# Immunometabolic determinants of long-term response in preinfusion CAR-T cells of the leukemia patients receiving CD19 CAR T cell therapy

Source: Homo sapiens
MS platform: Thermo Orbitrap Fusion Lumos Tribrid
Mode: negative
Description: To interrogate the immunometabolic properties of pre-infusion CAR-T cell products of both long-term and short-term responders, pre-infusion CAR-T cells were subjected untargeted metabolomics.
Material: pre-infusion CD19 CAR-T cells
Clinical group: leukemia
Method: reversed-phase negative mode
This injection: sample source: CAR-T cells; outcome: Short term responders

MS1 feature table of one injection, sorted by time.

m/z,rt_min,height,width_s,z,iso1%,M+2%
460.988,7.97,5.6e4,4,-,-,-
363.008,7.98,2.8e5,60,-,-,-
202.122,7.98,1.5e5,10,-,-,-
201.908,7.98,8.6e4,3,-,-,-
575.016,7.98,7.1e4,7,-,-,-
129.937,7.98,6.8e4,5,-,-,-
609.039,7.98,6.5e4,5,-,-,-
413.043,7.99,1.3e5,51,-,-,-
118.925,7.99,6.1e4,3,-,-,-
431.033,8.00,2.0e5,44,-,-,-
398.990,8.00,1.9e5,58,-,-,-
391.021,8.00,1.7e5,49,-,-,-
345.036,8.00,8.2e4,14,-,-,-
281.022,8.00,7.3e4,3,-,-,-
329.004,8.00,3.2e5,57,-,-,-
403.002,8.00,3.2e5,55,-,-,-
188.998,8.00,1.1e5,75,-,-,-
201.999,8.01,1.5e5,4,-,-,-
307.117,8.01,1.1e5,2,-,-,-
346.977,8.01,7.5e4,7,-,-,-
382.996,8.02,3.2e5,42,-,-,-
286.994,8.02,2.4e5,54,-,-,-
383.032,8.02,1.3e5,44,-,-,-
447.065,8.02,8.3e4,14,-,-,-
248.961,8.02,7.2e4,9,-,-,-
808.313,8.03,2.0e5,4,-,-,-
403.039,8.03,1.1e5,39,-,-,-
471.047,8.03,1.0e5,25,-,-,-
391.040,8.03,6.0e4,8,-,-,-
334.995,8.04,3.2e5,56,-,-,-
375.008,8.04,3.1e5,40,-,-,-
349.011,8.04,2.3e5,51,-,-,-
345.016,8.04,2.1e5,49,-,-,-
388.986,8.04,2.0e5,27,-,-,-
266.987,8.04,1.7e5,44,-,-,-
423.027,8.04,1.5e5,55,-,-,-
336.974,8.04,1.0e5,13,-,-,-
773.584,8.04,7.1e4,6,-,-,-
387.008,8.05,2.6e5,56,-,-,-
343.020,8.05,2.1e5,49,-,-,-
